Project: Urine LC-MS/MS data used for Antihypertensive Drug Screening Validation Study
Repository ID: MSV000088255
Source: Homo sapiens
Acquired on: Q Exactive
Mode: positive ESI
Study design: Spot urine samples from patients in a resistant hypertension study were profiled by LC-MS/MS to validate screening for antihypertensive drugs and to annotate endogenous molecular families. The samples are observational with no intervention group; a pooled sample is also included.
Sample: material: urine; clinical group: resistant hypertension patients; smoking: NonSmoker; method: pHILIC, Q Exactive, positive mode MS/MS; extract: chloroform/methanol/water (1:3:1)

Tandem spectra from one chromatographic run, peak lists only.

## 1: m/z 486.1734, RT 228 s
M/Z|Height
266.1506|999
228.1394|435
486.1756|136
81.0334|93
180.0814|69
310.1414|66
143.0732|63
210.1293|54
259.0404|52
181.0896|47
100.1125|27
172.1136|27
199.0222|27
144.0816|23
200.1454|23
156.0816|20
228.1596|20

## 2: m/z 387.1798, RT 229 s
M/Z|Height
105.0702|999
119.0497|164
91.0543|126
79.0545|108
121.0646|106
93.0700|80
53.0390|72
103.0544|71
69.0335|52
95.0495|27
65.0387|23

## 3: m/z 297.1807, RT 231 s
M/Z|Height
130.0501|999
84.0445|942
147.0766|244
81.0702|239
67.0543|219
129.0650|207
138.0905|179
83.0607|159
56.0498|124
79.0538|95
151.1118|93
133.1019|60
81.0336|59
91.0543|54
109.1012|48
101.0714|48
53.0389|47
55.0547|42
110.0970|40
239.1168|37
168.1383|36
265.2433|33

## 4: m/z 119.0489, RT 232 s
M/Z|Height
91.0543|999
119.0497|330
65.0386|290
66.9675|29

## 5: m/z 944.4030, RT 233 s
M/Z|Height
172.1115|999
143.0732|316
144.0800|143
288.1596|142
180.0812|62
270.1497|48
194.0960|47
157.0892|45
115.0544|42
167.0718|38
195.1053|38
210.1297|35
156.0797|31
117.0570|29
181.0897|28
196.1118|28
142.0641|28
224.1437|26
182.0969|24
168.0803|21

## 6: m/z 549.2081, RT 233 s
M/Z|Height
301.1165|999
225.1016|376
251.0820|168
195.0916|154
182.0845|144
269.0911|140
223.0861|110
257.1296|108
168.0804|88
196.0753|80
224.0960|62
154.0649|55
169.0664|53
178.0654|49
156.0815|49
180.0814|46
167.0722|42
198.0907|29
181.0757|28
197.0844|27
197.1080|27
128.0617|24

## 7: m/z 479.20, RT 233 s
M/Z|Height
170.0967|999
226.1233|619
286.1424|330
168.0802|249
154.0647|214
222.1257|141
128.0627|123
211.1004|96
155.0728|80
180.0814|77
182.0969|74
207.1028|73
194.0957|71
268.1346|67
183.1056|65
167.0722|65
224.1437|63
169.0872|54
212.1428|39
192.0802|39
143.0732|38
206.0973|37

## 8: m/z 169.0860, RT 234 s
M/Z|Height
111.0442|999
109.0645|935
169.0870|772
123.0806|575
127.0749|553
69.0334|399
81.0696|379
79.0545|207
85.0651|206
99.0438|198
99.0803|148
151.0749|139
109.1013|48
154.0777|46
53.0389|39
83.0492|38
67.0544|34
155.0803|30
53.0023|29

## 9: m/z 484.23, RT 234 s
M/Z|Height
173.1159|999
172.1113|775
143.0732|368
174.1186|305
144.0773|267
255.2111|141
145.0854|139
273.2183|94
175.1235|83
196.1089|73
181.0850|68
195.1026|61
91.0544|50
289.1600|48
271.1543|46
157.0871|45
273.1600|40
291.1664|39
211.1326|26
290.1653|23
210.1265|21
168.0763|21

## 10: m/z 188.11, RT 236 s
M/Z|Height
170.0966|999
64.9275|613
123.9648|486
188.1084|233
154.0653|219
146.9805|188
128.0617|173
155.0729|155
143.0862|60
168.0804|59
130.0657|58
143.0732|56
159.0682|49
169.0894|46
167.0723|45
115.0543|38
91.0544|34
154.0324|28
68.0433|25

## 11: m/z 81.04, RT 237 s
M/Z|Height
54.0343|999
53.9978|426
53.0389|23

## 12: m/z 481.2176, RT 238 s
M/Z|Height
172.1115|999
143.0732|392
144.0815|148
180.0813|64
270.1493|57
288.1599|53
194.0956|41
195.1048|39
210.1264|38
157.0888|34
156.0815|31
181.0896|30
117.0570|27
182.0967|25
115.0543|24
168.0804|24
196.1120|23
224.1436|23
167.0722|22
117.0699|21
142.0657|21

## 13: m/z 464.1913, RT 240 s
M/Z|Height
172.1114|999
143.0732|385
144.0816|174
270.1492|90
180.0813|73
157.0889|49
195.1049|46
156.0814|43
194.0956|41
167.0722|40
115.0542|39
210.1292|38
181.0894|37
117.0571|35
142.0659|30
182.0973|29
168.0804|29
288.1604|27
117.0704|27
224.1428|24
196.1116|22
116.0619|20

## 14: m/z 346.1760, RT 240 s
M/Z|Height
286.1422|999
222.1263|812
168.0800|681
226.1230|678
224.1432|420
180.0809|356
182.0964|274
167.0739|236
258.1479|219
212.1421|219
183.1052|217
268.1340|214
194.0953|197
211.0997|186
154.0646|184
196.1113|183
196.0749|178
207.1054|150
193.0883|141
240.1402|135
195.1042|134
198.1275|130

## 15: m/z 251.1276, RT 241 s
M/Z|Height
59.0495|999
147.0802|830
193.0865|377
91.0544|258
151.0741|186
105.0704|157
79.0544|152
205.1214|146
119.0485|126
148.0886|113
117.0906|111
67.0544|93
57.0336|89
93.0700|79
191.1067|78
103.0545|48
119.0855|43
95.0486|39
85.0650|37
149.0972|35
81.0696|35
137.0700|32

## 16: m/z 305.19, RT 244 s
M/Z|Height
189.1103|999
180.1018|549
160.0715|470
188.1079|418
159.0683|341
287.1461|196
120.0802|187
197.0788|128
121.0887|119
161.0794|104
227.1270|85
198.0880|85
131.0678|69
130.0657|68
213.1102|64
212.1016|62
211.0950|58
245.1372|55
199.0940|47
184.0728|47
241.1423|42
174.0876|41

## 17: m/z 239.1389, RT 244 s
M/Z|Height
134.0963|999
239.1373|473
197.1290|233
84.0810|203
193.1361|139
80.0493|129
108.0443|86
111.0551|83
91.0543|66
67.0544|61
167.1172|53
153.1027|52
191.8783|52
64.9273|50
137.0715|49
79.0538|45
106.0650|45
165.1372|33
119.0855|27
55.0543|26
221.1316|26
105.0334|25

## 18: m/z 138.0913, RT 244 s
M/Z|Height
138.0909|999
123.0677|439
94.0650|107
95.0734|92
109.0515|16
110.0597|16
80.0491|14
75.1097|10
67.0028|9

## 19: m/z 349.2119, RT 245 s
M/Z|Height
188.1077|999
159.0679|329
304.1518|149
286.1426|89
160.0752|87
130.0656|51
244.1322|39
170.0969|37
128.0616|36

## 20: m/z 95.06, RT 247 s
M/Z|Height
53.9978|999
54.0343|722
95.0601|124
67.0294|20

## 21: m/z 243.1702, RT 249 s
M/Z|Height
84.0810|999
243.1681|230
215.1762|100
111.0322|80
82.0652|48
70.0649|38
98.0960|37
102.0909|27
85.0397|27

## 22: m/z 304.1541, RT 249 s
M/Z|Height
188.1080|999
159.0681|514
160.0758|127
286.1423|96
130.0657|93
196.0754|86
115.0541|62
128.0617|58
197.0847|56
226.1236|53
183.0680|45
158.0607|40
210.0918|39
211.0998|39
173.0837|37
172.0751|34
131.0737|33
244.1319|30
198.0909|29
212.1080|28
184.0761|27
132.0806|26

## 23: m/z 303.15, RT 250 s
M/Z|Height
244.1322|999
274.1086|360
214.0872|274
261.1329|125
186.0909|89
172.0750|88
188.1077|77
197.0847|73
143.0734|69
159.0689|65
226.1234|53
196.0755|52
230.1176|51
187.1001|47
174.0919|46
216.1374|40
233.0998|38
157.0517|36
171.0667|33
189.1156|33
170.0588|33
57.0338|32

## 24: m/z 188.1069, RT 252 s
M/Z|Height
188.1079|999
159.0681|771
130.0656|213
128.0617|202
160.0756|166
115.0543|84
158.0605|76
131.0733|71
123.9651|70
64.9273|53
173.0836|43
133.0523|40
143.0861|40
146.0603|39
132.0809|38
57.0700|37
103.0535|36
131.0490|35
144.0815|31
117.0569|19
170.1179|17
172.0750|17

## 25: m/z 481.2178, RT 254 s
M/Z|Height
172.1113|999
143.0730|361
144.0814|162
180.0813|61
288.1598|56
270.1493|53
157.0887|44
188.1080|38
194.0957|37
195.1047|37
189.1104|36
181.0893|35
210.1293|32
156.0816|32
167.0719|29
224.1439|27
117.0701|26
115.0540|26
117.0569|26
182.0966|23
168.0802|23
196.1119|22

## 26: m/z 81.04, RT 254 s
M/Z|Height
54.0342|999
53.9977|471
53.0389|84

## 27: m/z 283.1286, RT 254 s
M/Z|Height
109.0644|999
84.0444|509
137.0593|413
130.0501|365
154.0865|140
178.0855|113
84.0810|81
129.0651|77
94.0416|73
147.0764|70
79.0545|69
81.0696|54
56.0499|51
83.0600|50
81.0336|43
57.0336|42
95.0496|42
178.1217|36
91.0543|33
89.0595|30
220.0966|28
53.0389|25

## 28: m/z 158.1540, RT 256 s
M/Z|Height
158.1549|999
102.0910|389
57.0702|212
59.0495|184
98.0960|70
95.0855|29
53.0026|28
70.0649|25
121.8773|16
130.9992|16

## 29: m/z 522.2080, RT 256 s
M/Z|Height
286.1428|999
226.1236|553
222.1268|465
168.0804|363
212.1427|193
224.1436|180
182.0968|165
180.0813|158
211.1003|142
183.1033|138
329.1739|134
268.1345|118
196.0753|112
167.0721|107
154.0650|105
258.1488|104
195.1047|104
194.0957|100
196.1121|98
198.1277|90
207.1054|82
240.1371|76

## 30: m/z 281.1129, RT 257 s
M/Z|Height
170.0443|999
84.0445|666
107.0489|598
68.0498|350
53.0391|349
79.0539|246
114.0554|165
134.0963|140
95.0487|118
142.0497|109
130.0503|100
152.0712|97
81.0337|70
56.0499|68
124.0397|65
148.1129|60
51.0233|57
96.0445|56
152.0362|55
105.0446|45
151.0319|42
236.0909|40

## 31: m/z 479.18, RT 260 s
M/Z|Height
244.1323|999
303.1440|383
274.1085|287
214.0873|207
186.0912|136
302.1401|127
170.0970|125
243.1220|119
341.2133|106
229.1070|105
187.0966|84
172.0750|81
228.1006|74
230.1169|70
159.0682|69
285.1304|63
188.1057|62
242.1185|57
197.0843|57
215.0925|55
196.0756|45
143.0729|43

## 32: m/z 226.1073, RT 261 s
M/Z|Height
130.0501|999
84.0445|994
110.0598|653
226.1059|524
208.0956|352
180.1017|329
69.0700|301
91.0545|183
162.0918|155
55.0184|144
152.1065|125
97.0650|124
56.0498|122
166.0872|110
81.0336|98
102.0547|94
71.0492|89
80.0498|86
148.0750|84
82.0652|80
190.0860|78
79.0538|77

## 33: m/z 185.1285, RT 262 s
M/Z|Height
126.0917|999
98.0602|581
185.1293|186
125.1077|155
70.0650|141
143.1187|94
69.0335|63
100.0755|58

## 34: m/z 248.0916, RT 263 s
M/Z|Height
84.0445|999
130.0502|865
91.0544|759
102.0549|148
56.0499|106
248.0890|45
65.0388|45
92.0573|36
136.0751|33
137.0793|31
230.0842|24
231.1438|23

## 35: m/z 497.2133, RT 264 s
M/Z|Height
188.1077|999
159.0679|432
286.1425|198
304.1523|154
170.0965|140
160.0755|78
196.0751|74
130.0657|55
226.1234|55
197.0851|50
210.0906|47
212.1070|47
183.0680|41
211.1004|37
198.0907|35
244.1322|33
240.1370|29
128.0617|29
172.0772|27
158.0606|26
184.0753|26
85.0286|25

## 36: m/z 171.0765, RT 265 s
M/Z|Height
84.0444|999
130.0502|555
56.0498|100
125.1077|96

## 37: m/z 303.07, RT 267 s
M/Z|Height
244.1322|999
85.0286|524
274.1085|348
214.0874|202
86.0318|163
244.1611|94
172.0755|86
159.0681|81
186.0909|75
196.0753|68
143.0731|68
197.0844|62
226.1237|52
188.1080|52
230.1169|50
216.1402|45
57.0336|29
157.0514|28
261.1328|28
174.0901|27
187.0990|25
60.0809|25

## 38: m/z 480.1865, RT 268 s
M/Z|Height
188.1081|999
159.0682|476
286.1430|213
196.0753|92
170.0974|87
160.0758|86
226.1240|68
130.0660|67
304.1532|67
197.0845|64
212.1087|56
183.0678|56
211.1001|55
244.1322|49
198.0905|48
210.0911|48
184.0757|47
240.1370|46
173.0839|38
144.0812|37
158.0608|35
172.0751|35

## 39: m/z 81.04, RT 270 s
M/Z|Height
54.0343|999
53.9978|381
53.0389|116
65.9419|24

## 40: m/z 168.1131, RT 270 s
M/Z|Height
109.0763|999
168.1135|228
126.1024|130
68.0496|121
150.1019|77
122.0600|59
94.0648|33
95.0598|30
67.0420|27
96.0445|27
97.0757|26
150.0550|26
82.0652|23

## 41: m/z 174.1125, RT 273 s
M/Z|Height
100.0754|999
86.0604|108
56.0498|95
128.1067|67
86.0965|62
146.0604|61
55.0546|49
130.0656|46
64.9273|31

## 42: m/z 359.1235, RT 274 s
M/Z|Height
105.0334|999
53.0390|189
180.0650|127
51.0233|50
95.0495|48
77.0384|26

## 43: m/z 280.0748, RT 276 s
M/Z|Height
151.0325|999
130.0502|315
84.0445|270
56.0499|208
93.0573|118
88.0394|107
118.0530|56
139.0753|31
92.0496|21

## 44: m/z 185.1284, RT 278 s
M/Z|Height
126.0916|999
98.0602|555
185.1288|202
125.1076|185
70.0650|140
143.1187|96
69.0336|59
100.0755|46
149.0419|22

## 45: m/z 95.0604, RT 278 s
M/Z|Height
53.9978|999
54.0343|628
95.0601|181

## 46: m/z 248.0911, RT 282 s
M/Z|Height
84.0444|999
130.0499|891
91.0543|645
231.1425|234
153.1279|207
67.0545|186
69.0699|182
56.0497|130
248.0907|129
102.0547|128
61.0108|118
135.1169|103
81.0336|97
162.0218|97
93.0700|81
97.0648|72
55.0546|71
124.0867|48
171.1390|40
230.0838|39
65.0386|36
189.0734|35

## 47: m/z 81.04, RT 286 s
M/Z|Height
54.0342|999
53.9977|351
53.0389|28

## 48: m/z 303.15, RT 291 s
M/Z|Height
244.1318|999
274.1082|396
85.0285|260
214.0869|259
127.0749|106
172.0750|82
143.0732|82
186.0909|77
188.1080|72
86.0316|69
261.1329|61
174.0923|60
187.0990|59
159.0681|57
196.0753|55
81.0696|49
226.1237|48
189.1153|46
230.1169|45
216.1402|29
197.0844|29
157.0515|29

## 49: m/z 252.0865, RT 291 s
M/Z|Height
177.0551|999
89.0388|625
117.0339|515
145.0291|475
98.9838|219
149.0609|143
211.1440|130
70.0655|125
252.0855|119
78.0468|47
234.1149|46
120.0814|46
135.0439|43
91.0543|41
98.0601|37
134.0360|37
146.0603|32
63.0231|31
176.0720|31
206.0805|31
53.0389|29
103.0545|27

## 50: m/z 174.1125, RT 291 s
M/Z|Height
100.0753|999
128.1069|681
156.1020|338
86.0603|300
86.0967|223
98.0601|181
146.0603|177
174.1119|174
130.0656|168
109.9492|157
64.9273|150
114.0911|150
55.0546|69
70.0649|66
110.0969|63
56.0497|55
71.0492|45
69.0699|43
132.9651|43
71.0730|41
57.0700|40
115.0952|38

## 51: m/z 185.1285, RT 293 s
M/Z|Height
126.0915|999
98.0601|622
185.1288|226
125.1076|157
70.0650|145
69.0336|73
143.1186|66
149.0433|47
100.0754|46
167.0538|28

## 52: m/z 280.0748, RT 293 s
M/Z|Height
151.0326|999
130.0502|301
84.0446|245
56.0499|201
93.0574|125
88.0394|110
118.0519|77
85.0287|41
79.0538|23
119.0596|21

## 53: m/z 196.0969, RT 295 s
M/Z|Height
121.0281|999
196.0963|800
178.0855|422
65.0388|396
150.0914|370
95.0602|174
96.0443|150
108.0442|109
136.0754|93
122.0598|92
126.0558|83
93.0333|67
117.0572|65
132.0810|60
118.0653|55
94.0649|51
93.0572|46
100.0754|46
106.0650|45
112.0870|43
109.0764|39
80.0491|37

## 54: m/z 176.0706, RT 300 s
M/Z|Height
81.0336|999
53.0390|127
96.0443|109
176.0693|72

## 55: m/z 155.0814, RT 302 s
M/Z|Height
95.0600|999
137.0712|508
155.0820|308
127.0749|248
114.0909|186
81.0697|152
109.0761|141
109.0646|102
114.0665|91
68.0497|87
79.0545|81
83.0599|58
110.0608|56
85.0650|55
69.0449|27
127.1239|25
67.0544|21

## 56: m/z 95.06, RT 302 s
M/Z|Height
53.9978|999
54.0343|599
95.0600|177
68.0496|23

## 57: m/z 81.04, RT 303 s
M/Z|Height
54.0343|999
53.9978|397
53.0389|107

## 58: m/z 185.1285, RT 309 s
M/Z|Height
126.0915|999
98.0601|535
185.1289|254
125.1076|188
70.0650|148
143.1185|99
69.0336|60
100.0754|52

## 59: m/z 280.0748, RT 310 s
M/Z|Height
151.0325|999
130.0502|331
84.0445|290
56.0499|196
93.0573|125
88.0395|106
118.0518|79
92.0497|29
85.0286|22
119.0596|20

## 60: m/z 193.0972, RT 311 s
M/Z|Height
152.0711|999
110.0597|763
65.0386|212
111.0442|136
92.0496|82
59.0494|68
93.0333|32
82.0652|29
109.0525|23
